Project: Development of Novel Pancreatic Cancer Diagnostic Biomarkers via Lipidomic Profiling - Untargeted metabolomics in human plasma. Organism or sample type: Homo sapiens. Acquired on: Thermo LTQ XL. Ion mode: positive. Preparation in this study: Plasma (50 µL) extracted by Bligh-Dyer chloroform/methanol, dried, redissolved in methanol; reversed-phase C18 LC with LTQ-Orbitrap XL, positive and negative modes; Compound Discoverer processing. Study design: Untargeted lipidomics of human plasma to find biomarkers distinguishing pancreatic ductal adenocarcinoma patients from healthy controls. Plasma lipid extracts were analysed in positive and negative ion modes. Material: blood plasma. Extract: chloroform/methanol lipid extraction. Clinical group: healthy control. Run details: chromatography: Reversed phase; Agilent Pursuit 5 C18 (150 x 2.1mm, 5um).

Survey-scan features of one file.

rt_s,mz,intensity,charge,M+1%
571,391.282,2.6e5,-,-
571,279.158,1.6e5,-,-
573,260.192,3.8e5,-,-
573,104.114,1.8e5,-,-
573,149.116,1.7e5,-,-
579,157.061,2.8e5,-,-
579,100.998,2.5e5,-,-
582,801.681,3.0e5,-,-
595,391.282,2.3e5,-,-
602,536.573,7.3e5,1,39
610,270.314,2.8e6,1,21
610,494.527,5.0e5,-,-
625,815.696,3.8e5,-,-
634,157.061,2.7e5,-,-
636,100.998,2.2e5,-,-
636,286.309,5.5e6,1,19
642,672.624,3.4e5,-,-
643,650.642,3.6e5,-,-
644,100.998,2.3e5,-,-
652,100.998,2.1e5,-,-
654,353.264,2.3e5,-,-
688,258.278,8.3e5,-,-
695,157.061,2.8e5,-,-
695,100.998,2.4e5,-,-
714,260.192,2.8e5,-,-
715,544.540,2.9e5,-,-
717,522.558,7.3e5,-,-
726,157.061,2.6e5,-,-
730,100.998,2.3e5,-,-
730,209.051,8.9e5,-,-
730,90.976,2.5e5,-,-
745,369.350,2.8e5,-,-
756,367.334,4.8e5,-,-
769,391.282,2.1e5,-,-
776,391.282,2.2e5,-,-
786,391.282,2.0e5,-,-
806,287.312,2.2e5,-,-
820,353.265,2.8e5,-,-
821,195.035,2.3e5,-,-
824,287.312,2.5e5,-,-
832,185.092,1.2e6,-,-
844,260.193,2.6e5,-,-
853,533.524,1.1e6,1,32
853,550.590,4.0e5,-,-
861,410.470,3.7e5,-,-
869,353.264,3.0e5,-,-
915,157.061,3.8e5,-,-
915,282.174,2.5e5,-,-
917,143.045,8.2e5,-,-
975,100.998,3.2e5,-,-
975,282.174,2.4e5,-,-
996,115.014,4.4e5,-,-
996,282.174,2.2e5,-,-
1005,282.174,2.7e5,-,-
1009,260.192,2.8e5,-,-
1012,282.174,2.3e5,-,-
1015,353.264,2.4e5,-,-
1035,438.501,6.6e5,-,-
1039,195.035,6.6e5,-,-
1053,226.950,4.5e6,-,-
1053,157.083,1.3e6,-,-
1053,294.937,1.0e6,-,-
1053,362.925,7.8e5,-,-
1053,171.098,5.0e5,-,-
1054,83.046,4.1e6,-,-
1054,158.963,3.6e6,-,-
1054,90.976,3.1e6,-,-
1062,220.933,5.8e5,-,-
1067,191.022,3.0e6,-,-
1067,274.974,1.6e6,-,-
1069,205.074,1.8e7,1,7
1069,145.016,1.6e7,-,-
1069,189.096,1.0e7,1,11
1069,129.039,2.4e6,-,-
1069,161.065,2.1e6,-,-
1069,177.043,1.7e6,-,-
1069,258.997,8.8e5,-,-
1075,152.946,5.3e5,-,-
1104,121.121,3.1e7,-,-
1110,121.121,3.2e7,-,-
1118,152.946,2.9e5,-,-
1137,121.121,3.1e7,-,-
1165,152.946,3.5e5,-,-
1195,152.946,3.2e5,-,-
